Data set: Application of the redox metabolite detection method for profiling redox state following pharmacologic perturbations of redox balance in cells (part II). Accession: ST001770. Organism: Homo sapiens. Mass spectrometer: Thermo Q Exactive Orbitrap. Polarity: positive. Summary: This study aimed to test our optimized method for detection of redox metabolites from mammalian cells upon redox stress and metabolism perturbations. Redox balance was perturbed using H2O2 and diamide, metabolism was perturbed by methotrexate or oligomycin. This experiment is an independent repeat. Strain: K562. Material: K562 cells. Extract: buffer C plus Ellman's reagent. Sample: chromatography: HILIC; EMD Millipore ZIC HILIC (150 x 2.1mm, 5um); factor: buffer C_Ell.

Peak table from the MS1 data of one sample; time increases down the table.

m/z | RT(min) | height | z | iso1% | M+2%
84.044 | 7.39 | 8.6e4 | - | - | -
174.084 | 7.42 | 7.1e5 | - | - | -
145.099 | 7.42 | 5.9e5 | - | - | -
121.065 | 7.42 | 5.3e5 | - | - | -
219.097 | 7.42 | 3.8e5 | - | - | -
183.078 | 7.42 | 3.8e5 | - | - | -
171.074 | 7.42 | 2.5e5 | - | - | -
158.154 | 7.42 | 2.4e5 | - | - | -
91.054 | 7.42 | 2.3e5 | - | - | -
137.059 | 7.42 | 2.2e5 | - | - | -
142.096 | 7.42 | 2.2e5 | - | - | -
301.031 | 7.42 | 1.9e5 | - | - | -
228.232 | 7.42 | 1.9e5 | - | - | -
429.100 | 7.42 | 1.6e5 | - | - | -
107.049 | 7.42 | 1.5e5 | - | - | -
437.132 | 7.42 | 1.4e5 | - | - | -
288.202 | 7.42 | 1.2e5 | - | - | -
385.218 | 7.42 | 1.1e5 | - | - | -
330.008 | 7.42 | 1.1e5 | - | - | -
351.979 | 7.42 | 9.8e4 | - | - | -
198.076 | 7.42 | 9.5e4 | - | - | -
212.105 | 7.42 | 9.5e4 | - | - | -
83.060 | 7.42 | 9.1e4 | - | - | -
125.036 | 7.42 | 8.9e4 | - | - | -
786.596 | 7.42 | 8.6e4 | - | - | -
444.149 | 7.42 | 7.5e4 | - | - | -
277.088 | 7.46 | 4.5e5 | - | - | -
175.057 | 7.46 | 2.3e5 | - | - | -
191.105 | 7.46 | 2.2e5 | - | - | -
122.081 | 7.46 | 1.8e5 | - | - | -
227.048 | 7.46 | 1.3e5 | - | - | -
195.074 | 7.46 | 1.3e5 | - | - | -
248.016 | 7.46 | 1.3e5 | - | - | -
182.015 | 7.46 | 1.2e5 | - | - | -
134.081 | 7.46 | 1.2e5 | - | - | -
462.145 | 7.46 | 1.2e5 | - | - | -
226.025 | 7.46 | 1.1e5 | - | - | -
209.068 | 7.46 | 1.1e5 | - | - | -
261.054 | 7.46 | 1.0e5 | - | - | -
782.563 | 7.46 | 1.0e5 | - | - | -
